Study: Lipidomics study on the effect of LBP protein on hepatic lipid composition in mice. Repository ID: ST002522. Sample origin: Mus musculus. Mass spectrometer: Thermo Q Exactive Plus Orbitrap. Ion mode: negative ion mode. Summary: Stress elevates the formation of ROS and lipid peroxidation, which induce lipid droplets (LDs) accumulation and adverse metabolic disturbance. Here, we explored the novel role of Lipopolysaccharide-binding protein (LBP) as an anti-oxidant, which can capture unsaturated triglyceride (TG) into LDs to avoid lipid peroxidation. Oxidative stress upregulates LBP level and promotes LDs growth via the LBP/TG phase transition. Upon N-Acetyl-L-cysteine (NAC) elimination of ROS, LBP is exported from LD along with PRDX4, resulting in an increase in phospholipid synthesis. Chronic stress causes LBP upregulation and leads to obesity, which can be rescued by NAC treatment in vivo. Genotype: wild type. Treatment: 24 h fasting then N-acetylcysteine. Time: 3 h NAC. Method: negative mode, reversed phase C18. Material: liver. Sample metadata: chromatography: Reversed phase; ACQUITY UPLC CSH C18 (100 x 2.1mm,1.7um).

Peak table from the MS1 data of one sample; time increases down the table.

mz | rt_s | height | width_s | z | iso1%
601.4120 | 263 | 1.0e5 | 10 | - | -
445.2751 | 263 | 9.4e4 | 5 | - | -
468.8965 | 263 | 9.2e4 | 27 | - | -
476.2781 | 263 | 9.1e4 | 14 | - | -
399.2553 | 263 | 8.8e4 | 9 | - | -
1063.6558 | 263 | 8.3e4 | 11 | 1 | 89
536.8839 | 263 | 8.2e4 | 23 | - | -
677.1392 | 263 | 7.8e4 | 14 | - | -
236.0958 | 263 | 7.4e4 | 12 | - | -
581.4002 | 263 | 7.1e4 | 8 | - | -
534.3564 | 263 | 7.0e4 | 16 | - | -
460.8568 | 263 | 7.0e4 | 27 | - | -
903.6601 | 263 | 7.0e4 | 12 | - | -
277.1444 | 263 | 6.8e4 | 26 | - | -
544.2678 | 263 | 6.8e4 | 15 | - | -
492.8985 | 263 | 6.3e4 | 29 | - | -
397.2261 | 263 | 6.3e4 | 25 | - | -
463.2726 | 263 | 6.3e4 | 5 | - | -
400.9094 | 263 | 6.3e4 | 16 | - | -
778.5278 | 263 | 6.0e4 | 10 | - | -
1470.1821 | 264 | 8.0e5 | 12 | 1 | 86
208.0645 | 264 | 7.0e5 | 12 | 1 | 7
403.3063 | 264 | 5.1e5 | 11 | 1 | 22
1469.1837 | 264 | 3.6e5 | 12 | - | -
357.2798 | 264 | 2.5e5 | 10 | 1 | 28
842.2820 | 264 | 2.4e5 | 10 | 1 | 50
483.2225 | 264 | 2.1e5 | 15 | - | -
627.4054 | 264 | 2.1e5 | 8 | 1 | 40
456.1292 | 264 | 1.8e5 | 14 | - | -
327.2538 | 264 | 1.3e5 | 16 | - | -
431.2984 | 264 | 1.3e5 | 26 | - | -
402.3011 | 264 | 1.1e5 | 26 | - | -
697.3596 | 264 | 1.1e5 | 11 | - | -
581.3700 | 264 | 9.5e4 | 15 | - | -
454.3223 | 264 | 9.1e4 | 21 | - | -
1527.1062 | 264 | 8.5e4 | 11 | - | -
421.2960 | 264 | 7.5e4 | 10 | - | -
322.8866 | 264 | 7.2e4 | 26 | - | -
203.0597 | 264 | 7.0e4 | 30 | - | -
812.5084 | 264 | 6.4e4 | 22 | - | -
